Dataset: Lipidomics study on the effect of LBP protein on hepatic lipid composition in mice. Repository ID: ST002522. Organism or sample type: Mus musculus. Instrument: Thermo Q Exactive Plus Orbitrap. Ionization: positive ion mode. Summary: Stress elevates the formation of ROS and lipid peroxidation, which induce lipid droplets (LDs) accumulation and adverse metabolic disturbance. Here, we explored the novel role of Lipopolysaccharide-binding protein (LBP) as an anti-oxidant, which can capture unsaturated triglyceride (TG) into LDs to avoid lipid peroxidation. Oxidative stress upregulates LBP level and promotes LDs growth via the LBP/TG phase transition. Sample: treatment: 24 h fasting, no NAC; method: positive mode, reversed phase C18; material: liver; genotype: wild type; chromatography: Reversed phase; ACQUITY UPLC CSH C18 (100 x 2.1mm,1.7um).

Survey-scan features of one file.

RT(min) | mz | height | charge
6.65 | 701.4768 | 1.1e6 | 1
6.67 | 766.5365 | 1.1e6 | -
6.69 | 850.5339 | 2.7e6 | 1
6.69 | 836.5418 | 2.0e6 | 1
6.69 | 900.5578 | 1.3e6 | 1
6.72 | 726.5295 | 9.0e6 | 1
6.72 | 653.4407 | 7.6e6 | 1
6.72 | 697.4774 | 2.9e6 | -
6.72 | 711.4930 | 2.4e6 | 1
6.72 | 675.4224 | 1.7e6 | 1
6.72 | 691.3968 | 1.5e6 | 1
6.74 | 814.5573 | 5.5e6 | 1
6.74 | 556.5287 | 2.9e6 | 1
6.74 | 632.4796 | 1.7e6 | 1
6.74 | 687.4583 | 1.6e6 | 1
6.74 | 667.5329 | 1.2e6 | -
6.74 | 693.5408 | 9.7e5 | -
6.78 | 778.5365 | 1.1e7 | 1
6.80 | 655.4902 | 2.1e6 | 1
6.82 | 694.5620 | 3.1e6 | 1
6.82 | 678.5668 | 1.7e6 | 1
6.82 | 615.4978 | 1.2e6 | 1
6.82 | 492.4037 | 1.0e6 | 1
6.85 | 798.5626 | 1.0e7 | 1
6.85 | 339.2884 | 4.6e6 | 1
6.85 | 385.2726 | 3.7e6 | 1
6.85 | 671.4860 | 3.5e6 | -
6.85 | 821.5332 | 3.5e6 | -
6.85 | 866.5879 | 3.3e6 | 1
6.85 | 666.5297 | 3.0e6 | -
6.85 | 818.5896 | 2.4e6 | 1
6.85 | 843.5122 | 2.1e6 | 1
6.85 | 447.3459 | 1.4e6 | 1
6.85 | 574.4454 | 1.4e6 | 1
6.85 | 906.5704 | 1.1e6 | 1
6.87 | 820.5465 | 3.5e6 | -
6.87 | 796.5471 | 2.4e6 | 1
6.87 | 876.5577 | 1.4e6 | 1
6.89 | 822.5653 | 6.8e6 | 1
6.89 | 844.5450 | 1.1e6 | 1
